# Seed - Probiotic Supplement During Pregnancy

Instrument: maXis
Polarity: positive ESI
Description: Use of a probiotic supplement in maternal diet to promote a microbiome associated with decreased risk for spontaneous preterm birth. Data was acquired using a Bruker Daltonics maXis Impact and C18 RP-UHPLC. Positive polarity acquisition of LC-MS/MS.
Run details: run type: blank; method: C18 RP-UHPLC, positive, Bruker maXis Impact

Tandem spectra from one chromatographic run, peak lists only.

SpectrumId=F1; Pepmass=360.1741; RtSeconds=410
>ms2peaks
> 105.031 100;
> 106.034 8;
> 160.988 17;
> 163.072 64;
> 164.075 7;
> 178.998 17;
> 197.008 12;
> 215.019 7

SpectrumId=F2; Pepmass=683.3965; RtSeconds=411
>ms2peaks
> 89.058 3;
> 133.083 6;
> 163.073 5;
> 177.109 3;
> 247.201 2;
> 319.188 2;
> 320.193 2;
> 337.099 2;
> 337.200 4;
> 338.103 2;
> 338.203 3;
> 339.244 2;
> 341.264 2;
> 343.216 5;
> 365.129 12;
> 366.131 11;
> 367.135 2;
> 451.219 2;
> 680.341 4;
> 681.381 4;
> 681.720 4;
> 683.393 100

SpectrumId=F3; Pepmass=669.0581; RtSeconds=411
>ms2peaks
> 89.058 53;
> 133.083 100;
> 144.074 55;
> 166.087 28;
> 177.109 49;
> 188.101 22;
> 221.134 20;
> 247.202 40;
> 291.226 30;
> 327.244 40;
> 365.129 29;
> 371.154 21;
> 407.200 37;
> 451.223 46;
> 495.251 50;
> 571.307 19;
> 625.018 20;
> 666.397 42;
> 666.707 90;
> 666.907 28;
> 667.041 81;
> 667.382 65

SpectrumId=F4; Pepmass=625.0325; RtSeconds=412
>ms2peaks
> 89.059 3;
> 133.084 4;
> 477.988 3;
> 540.005 8;
> 622.026 69;
> 622.690 7;
> 623.028 19;
> 623.358 5;
> 625.030 100

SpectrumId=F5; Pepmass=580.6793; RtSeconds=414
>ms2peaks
> 89.060 4;
> 102.067 2;
> 121.065 4;
> 124.081 2;
> 133.086 7;
> 144.077 1;
> 147.080 1;
> 165.091 1;
> 166.090 1;
> 177.113 4;
> 247.208 2;
> 291.234 1;
> 363.181 2;
> 407.206 3;
> 451.234 3;
> 495.261 3;
> 569.317 1;
> 578.369 4;
> 578.672 14;
> 578.870 3;
> 579.005 11;
> 580.677 100

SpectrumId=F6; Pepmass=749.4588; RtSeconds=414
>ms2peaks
> 89.060 3;
> 102.068 1;
> 121.065 1;
> 124.081 1;
> 133.086 5;
> 144.077 1;
> 146.094 1;
> 147.081 1;
> 155.099 1;
> 165.092 1;
> 166.091 1;
> 177.113 2;
> 221.138 1;
> 247.207 2;
> 291.233 2;
> 746.447 2;
> 746.948 2;
> 747.451 1;
> 749.455 100

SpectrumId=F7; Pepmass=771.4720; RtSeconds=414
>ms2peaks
> 89.060 2;
> 102.068 1;
> 121.065 1;
> 124.080 1;
> 133.086 4;
> 144.077 1;
> 146.094 1;
> 155.099 1;
> 165.092 1;
> 166.092 1;
> 177.112 2;
> 221.139 1;
> 247.207 2;
> 291.234 2;
> 768.459 2;
> 768.961 2;
> 769.465 1;
> 771.468 100

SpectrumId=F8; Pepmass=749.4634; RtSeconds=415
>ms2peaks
> 89.060 2;
> 102.068 1;
> 121.066 1;
> 124.082 1;
> 133.087 4;
> 144.078 1;
> 147.082 1;
> 155.101 1;
> 165.093 1;
> 166.092 1;
> 177.114 2;
> 247.209 2;
> 291.235 1;
> 451.236 1;
> 746.452 2;
> 746.954 1;
> 747.457 1;
> 749.460 100

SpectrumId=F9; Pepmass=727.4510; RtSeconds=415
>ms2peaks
> 89.060 2;
> 102.068 1;
> 121.066 1;
> 124.081 1;
> 133.087 4;
> 146.095 1;
> 147.082 1;
> 165.092 1;
> 177.114 2;
> 247.209 2;
> 291.236 2;
> 724.438 2;
> 724.940 2;
> 725.442 1;
> 727.446 100

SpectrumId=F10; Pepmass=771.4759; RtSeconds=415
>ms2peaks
> 89.060 2;
> 121.065 1;
> 124.082 1;
> 133.087 3;
> 144.078 1;
> 165.092 1;
> 166.092 1;
> 177.114 1;
> 221.140 1;
> 247.208 2;
> 291.236 2;
> 407.210 1;
> 451.237 1;
> 768.463 2;
> 768.965 2;
> 769.466 1;
> 771.473 100

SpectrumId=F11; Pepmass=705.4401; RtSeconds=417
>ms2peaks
> 89.061 2;
> 102.069 1;
> 121.066 1;
> 124.083 1;
> 133.088 3;
> 165.094 1;
> 177.115 1;
> 247.210 1;
> 291.238 1;
> 451.239 1;
> 702.429 2;
> 702.930 1;
> 703.434 1;
> 705.438 100

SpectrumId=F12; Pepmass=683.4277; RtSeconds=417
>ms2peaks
> 89.061 2;
> 102.069 1;
> 121.067 1;
> 124.082 1;
> 133.088 3;
> 165.094 1;
> 177.115 1;
> 247.210 2;
> 291.238 1;
> 385.186 1;
> 680.416 2;
> 680.918 1;
> 681.420 1;
> 683.424 100

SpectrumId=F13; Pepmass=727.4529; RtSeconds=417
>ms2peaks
> 89.061 2;
> 121.067 1;
> 124.082 1;
> 133.088 4;
> 144.079 1;
> 165.094 1;
> 166.093 1;
> 177.116 1;
> 247.211 2;
> 291.237 2;
> 385.186 2;
> 407.213 1;
> 451.241 1;
> 495.267 1;
> 724.444 2;
> 724.942 2;
> 725.450 1;
> 727.452 100

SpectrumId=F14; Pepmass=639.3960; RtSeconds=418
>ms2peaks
> 89.061 2;
> 121.066 1;
> 124.082 1;
> 133.087 3;
> 147.082 1;
> 165.093 1;
> 177.114 1;
> 247.209 1;
> 291.236 1;
> 596.338 1;
> 636.385 2;
> 636.887 2;
> 637.389 1;
> 639.394 100

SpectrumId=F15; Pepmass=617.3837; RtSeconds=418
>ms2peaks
> 89.061 2;
> 102.069 1;
> 121.066 2;
> 124.082 1;
> 133.087 3;
> 147.082 1;
> 165.093 1;
> 177.114 1;
> 247.209 2;
> 291.236 1;
> 540.016 1;
> 574.325 1;
> 614.372 2;
> 614.872 2;
> 615.374 1;
> 617.380 100

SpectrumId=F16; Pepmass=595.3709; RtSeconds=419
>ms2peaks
> 89.061 2;
> 102.069 1;
> 121.066 2;
> 124.082 1;
> 133.087 2;
> 147.082 1;
> 165.093 1;
> 177.114 1;
> 247.210 1;
> 291.237 1;
> 552.310 1;
> 592.359 2;
> 592.860 2;
> 593.363 1;
> 595.367 100

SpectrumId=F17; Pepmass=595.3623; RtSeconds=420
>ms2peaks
> 89.060 2;
> 121.065 2;
> 133.086 2;
> 165.091 1;
> 177.113 1;
> 247.207 1;
> 291.233 1;
> 592.355 2;
> 592.853 1;
> 593.356 1;
> 595.361 100

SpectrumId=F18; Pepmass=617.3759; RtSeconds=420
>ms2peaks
> 89.060 1;
> 121.065 1;
> 133.086 3;
> 144.077 1;
> 147.080 1;
> 165.091 1;
> 177.113 1;
> 247.207 1;
> 291.234 1;
> 477.994 1;
> 540.012 1;
> 614.365 2;
> 614.699 1;
> 614.867 2;
> 615.367 1;
> 617.375 100

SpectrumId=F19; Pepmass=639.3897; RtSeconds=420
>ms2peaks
> 89.060 2;
> 102.068 1;
> 121.065 1;
> 124.081 1;
> 133.086 3;
> 144.077 1;
> 149.097 1;
> 155.100 1;
> 165.092 1;
> 177.113 1;
> 247.205 1;
> 291.233 1;
> 407.207 1;
> 636.378 2;
> 636.882 1;
> 637.382 1;
> 639.388 100

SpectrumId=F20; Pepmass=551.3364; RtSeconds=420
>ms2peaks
> 89.060 2;
> 121.065 2;
> 133.086 2;
> 165.091 1;
> 177.112 1;
> 247.207 1;
> 291.235 1;
> 548.325 2;
> 548.827 2;
> 549.329 1;
> 551.334 100

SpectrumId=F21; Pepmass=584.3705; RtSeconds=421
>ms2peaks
> 89.060 91;
> 121.065 35;
> 133.086 100;
> 144.077 30;
> 147.080 38;
> 166.091 29;
> 177.113 66;
> 247.208 53;
> 291.233 40;
> 363.182 24;
> 407.208 63;
> 408.210 23;
> 451.234 74;
> 452.237 22;
> 495.259 60;
> 551.333 74;
> 551.835 42;
> 559.315 42;
> 559.818 32;
> 581.338 90;
> 581.837 29;
> 582.340 24

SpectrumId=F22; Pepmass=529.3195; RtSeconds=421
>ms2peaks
> 89.060 2;
> 121.065 2;
> 133.085 2;
> 147.080 1;
> 177.112 1;
> 199.096 1;
> 243.120 1;
> 247.207 1;
> 271.153 1;
> 287.148 1;
> 375.201 1;
> 451.233 1;
> 466.246 1;
> 486.266 1;
> 526.310 3;
> 526.813 3;
> 527.316 1;
> 529.319 100

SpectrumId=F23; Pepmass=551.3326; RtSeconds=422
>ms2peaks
> 89.060 2;
> 102.067 1;
> 121.064 2;
> 133.085 2;
> 147.081 1;
> 165.089 1;
> 177.111 1;
> 247.205 1;
> 451.230 1;
> 548.325 3;
> 548.826 2;
> 549.325 1;
> 551.332 100

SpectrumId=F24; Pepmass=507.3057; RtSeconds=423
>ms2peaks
> 89.059 2;
> 121.064 3;
> 124.080 1;
> 133.087 2;
> 147.080 1;
> 177.112 1;
> 287.152 1;
> 331.173 1;
> 375.199 1;
> 379.165 1;
> 397.176 1;
> 415.180 2;
> 416.186 1;
> 417.183 1;
> 433.196 2;
> 435.191 1;
> 444.233 1;
> 451.227 1;
> 504.297 3;
> 504.799 2;
> 505.304 2;
> 507.305 100

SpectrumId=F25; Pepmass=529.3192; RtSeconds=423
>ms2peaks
> 89.060 2;
> 102.068 1;
> 121.065 3;
> 133.085 3;
> 135.080 1;
> 144.077 1;
> 147.080 2;
> 165.091 1;
> 177.111 1;
> 243.118 1;
> 247.205 1;
> 271.150 1;
> 287.145 1;
> 291.234 1;
> 375.199 1;
> 466.243 1;
> 526.310 3;
> 526.643 6;
> 526.813 3;
> 526.980 4;
> 527.315 4;
> 529.318 100

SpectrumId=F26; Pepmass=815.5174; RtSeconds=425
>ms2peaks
> 639.388 1;
> 815.517 100

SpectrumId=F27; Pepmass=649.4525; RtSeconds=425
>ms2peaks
> 133.087 1;
> 337.105 2;
> 351.219 1;
> 617.373 1;
> 617.874 1;
> 618.380 1;
> 646.388 4;
> 646.886 3;
> 647.390 2;
> 647.881 1;
> 649.452 100

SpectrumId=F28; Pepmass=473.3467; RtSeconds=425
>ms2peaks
> 121.065 1;
> 473.347 100

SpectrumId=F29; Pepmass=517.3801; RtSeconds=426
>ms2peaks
> 89.061 1;
> 121.066 1;
> 133.087 1;
> 451.242 1;
> 515.374 1;
> 517.380 100

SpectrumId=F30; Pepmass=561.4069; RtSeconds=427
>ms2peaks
> 85.103 1;
> 89.062 1;
> 133.087 1;
> 177.114 1;
> 558.332 1;
> 558.840 1;
> 559.342 1;
> 561.407 100

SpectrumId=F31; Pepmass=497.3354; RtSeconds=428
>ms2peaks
> 89.062 3;
> 93.073 1;
> 102.069 1;
> 133.091 3;
> 177.117 1;
> 207.062 1;
> 233.074 1;
> 379.174 2;
> 397.189 1;
> 415.194 2;
> 433.207 2;
> 451.215 1;
> 477.314 1;
> 494.326 2;
> 494.827 3;
> 495.305 2;
> 495.337 2;
> 497.335 100

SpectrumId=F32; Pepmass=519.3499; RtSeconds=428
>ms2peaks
> 517.389 100;
> 519.349 80

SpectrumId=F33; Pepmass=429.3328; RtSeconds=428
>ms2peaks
> 428.281 1;
> 428.786 1;
> 429.332 100

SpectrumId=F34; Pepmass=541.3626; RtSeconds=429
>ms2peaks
> 85.104 1;
> 89.062 2;
> 133.089 2;
> 144.081 1;
> 177.117 1;
> 538.357 2;
> 538.856 1;
> 539.323 1;
> 539.364 1;
> 539.664 1;
> 541.363 100

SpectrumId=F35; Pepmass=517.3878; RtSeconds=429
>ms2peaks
> 85.104 1;
> 89.063 2;
> 102.073 1;
> 121.069 1;
> 133.089 2;
> 177.116 1;
> 514.321 1;
> 514.814 1;
> 515.327 1;
> 515.380 1;
> 517.388 100

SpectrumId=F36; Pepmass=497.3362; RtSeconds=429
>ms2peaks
> 89.063 2;
> 102.070 1;
> 133.089 2;
> 177.118 1;
> 379.171 1;
> 397.181 1;
> 415.198 1;
> 433.204 1;
> 494.327 4;
> 494.828 3;
> 495.335 2;
> 497.336 100

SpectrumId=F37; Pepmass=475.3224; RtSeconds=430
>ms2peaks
> 473.361 99;
> 475.321 100

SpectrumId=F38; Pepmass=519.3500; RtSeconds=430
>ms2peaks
> 133.090 2;
> 516.342 2;
> 516.843 2;
> 517.389 46;
> 519.350 100

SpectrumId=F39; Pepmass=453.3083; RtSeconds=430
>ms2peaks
> 71.088 1;
> 80.056 1;
> 89.062 6;
> 121.071 1;
> 133.089 5;
> 145.104 1;
> 174.075 1;
> 177.116 2;
> 189.050 1;
> 233.077 1;
> 251.092 1;
> 277.104 1;
> 375.215 1;
> 383.309 1;
> 385.190 2;
> 386.192 1;
> 419.235 1;
> 428.786 1;
> 450.299 8;
> 450.800 5;
> 451.303 3;
> 453.307 100

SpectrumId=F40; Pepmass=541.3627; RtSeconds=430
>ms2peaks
> 89.062 1;
> 133.089 2;
> 177.118 1;
> 538.355 2;
> 538.855 1;
> 539.335 1;
> 539.665 1;
> 541.363 100

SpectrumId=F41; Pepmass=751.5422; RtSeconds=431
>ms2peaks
> 749.526 1;
> 751.542 100

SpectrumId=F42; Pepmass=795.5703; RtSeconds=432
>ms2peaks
> 793.553 1;
> 795.570 100

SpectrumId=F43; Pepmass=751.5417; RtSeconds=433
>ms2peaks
> 749.525 1;
> 751.542 100

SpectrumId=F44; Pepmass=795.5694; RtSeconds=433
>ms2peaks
> 795.569 100

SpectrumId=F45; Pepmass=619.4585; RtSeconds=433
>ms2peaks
> 478.005 1;
> 540.022 2;
> 558.032 1;
> 617.396 1;
> 617.441 2;
> 619.458 100

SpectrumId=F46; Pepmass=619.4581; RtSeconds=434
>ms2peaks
> 478.002 1;
> 540.023 2;
> 558.034 1;
> 617.444 1;
> 619.459 100

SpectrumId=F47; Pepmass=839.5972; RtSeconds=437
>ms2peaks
> 837.578 1;
> 839.597 100

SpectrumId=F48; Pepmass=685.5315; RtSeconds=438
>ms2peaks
> 71.088 6;
> 85.104 13;
> 87.047 6;
> 89.062 57;
> 99.119 6;
> 113.136 6;
> 117.093 10;
> 127.151 7;
> 131.074 5;
> 133.089 100;
> 134.093 9;
> 175.102 7;
> 177.116 41;
> 221.144 11;
> 271.271 5;
> 355.293 9;
> 619.457 25;
> 620.460 8;
> 682.419 9;
> 682.459 7;
> 682.923 6;
> 683.451 11

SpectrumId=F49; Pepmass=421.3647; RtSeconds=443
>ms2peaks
> 71.088 13;
> 85.104 16;
> 89.061 100;
> 90.064 7;
> 133.089 98;
> 151.098 12;
> 177.115 14;
> 178.120 4;
> 195.128 11;
> 239.155 29;
> 289.168 6;
> 333.202 7;
> 355.231 5;
> 355.301 6;
> 419.239 6;
> 419.280 5

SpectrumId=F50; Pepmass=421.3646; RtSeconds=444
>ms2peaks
> 71.088 17;
> 81.075 6;
> 85.103 32;
> 89.062 100;
> 90.065 4;
> 113.134 5;
> 133.090 68;
> 134.092 8;
> 144.081 5;
> 151.099 13;
> 177.116 24;
> 195.126 13;
> 239.155 16;
> 240.157 5;
> 375.211 5;
> 419.289 8

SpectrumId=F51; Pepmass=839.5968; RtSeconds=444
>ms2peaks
> 839.597 100

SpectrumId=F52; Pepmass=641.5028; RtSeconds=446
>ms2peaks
> 71.088 8;
> 85.104 10;
> 89.062 68;
> 90.065 5;
> 99.119 6;
> 111.120 4;
> 113.136 8;
> 117.093 6;
> 127.151 8;
> 133.089 100;
> 134.092 8;
> 141.168 5;
> 175.101 5;
> 177.117 53;
> 183.215 8;
> 221.143 8;
> 227.243 5;
> 325.208 43;
> 326.211 6;
> 337.114 35;
> 338.116 7;
> 575.429 11

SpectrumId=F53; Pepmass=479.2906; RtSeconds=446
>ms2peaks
> 137.003 45;
> 173.004 5;
> 191.016 18;
> 193.067 6;
> 200.999 11;
> 219.011 100;
> 220.015 9;
> 237.022 9;
> 275.075 8;
> 293.086 7;
> 349.151 7;
> 477.334 6

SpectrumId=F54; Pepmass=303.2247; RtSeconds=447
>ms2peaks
> 71.014 34;
> 89.026 100;
> 90.029 4;
> 145.089 13

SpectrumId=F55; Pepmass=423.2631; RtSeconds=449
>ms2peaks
> 134.987 17;
> 152.998 22;
> 162.983 33;
> 180.994 100;
> 181.998 5;
> 199.005 6;
> 237.058 5

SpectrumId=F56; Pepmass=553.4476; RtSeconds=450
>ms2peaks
> 71.088 9;
> 85.103 21;
> 89.062 82;
> 113.137 5;
> 117.093 5;
> 133.089 100;
> 134.093 12;
> 177.117 31;
> 178.119 6;
> 183.214 10;
> 340.229 21;
> 340.732 10;
> 371.236 11;
> 487.375 8;
> 551.355 6

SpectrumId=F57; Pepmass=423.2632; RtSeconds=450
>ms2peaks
> 134.987 23;
> 152.998 28;
> 162.983 39;
> 180.994 100;
> 181.998 5;
> 199.005 6;
> 237.058 4

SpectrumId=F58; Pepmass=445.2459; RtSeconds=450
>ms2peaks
> 179.073 12;
> 259.041 12;
> 315.106 14;
> 333.117 8;
> 389.181 16;
> 443.348 100;
> 445.245 35

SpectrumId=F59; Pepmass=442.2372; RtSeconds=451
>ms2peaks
> 159.023 15;
> 177.033 12;
> 179.072 83;
> 180.076 4;
> 180.995 4;
> 231.045 9;
> 233.097 5;
> 259.041 70;
> 277.052 12;
> 287.110 22;
> 289.125 8;
> 315.106 86;
> 316.110 6;
> 333.117 48;
> 334.121 4;
> 343.175 27;
> 345.190 8;
> 371.169 16;
> 389.181 100;
> 390.184 12

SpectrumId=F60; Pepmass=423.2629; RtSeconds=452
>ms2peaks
> 89.061 6;
> 133.089 7;
> 134.987 21;
> 152.999 29;
> 162.983 38;
> 180.994 100;
> 181.997 4;
> 199.006 6

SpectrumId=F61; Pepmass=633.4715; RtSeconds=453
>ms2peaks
> 575.431 1;
> 631.404 1;
> 631.446 1;
> 633.471 100

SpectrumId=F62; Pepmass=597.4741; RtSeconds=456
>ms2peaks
> 85.103 5;
> 89.061 22;
> 133.089 37;
> 177.116 12;
> 183.215 8;
> 261.115 4;
> 375.152 24;
> 376.154 9;
> 473.228 15;
> 474.237 7;
> 531.403 6;
> 595.268 100;
> 595.386 4

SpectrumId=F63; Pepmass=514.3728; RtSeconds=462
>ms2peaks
> 91.056 12;
> 117.094 29;
> 175.140 27;
> 255.164 13;
> 303.197 13;
> 313.214 21;
> 331.220 17;
> 389.262 53;
> 390.263 19;
> 409.196 22;
> 410.198 13;
> 447.304 49;
> 448.309 13;
> 457.357 23;
> 505.345 31;
> 511.268 22;
> 511.347 100;
> 511.852 52;
> 512.351 29;
> 514.368 29
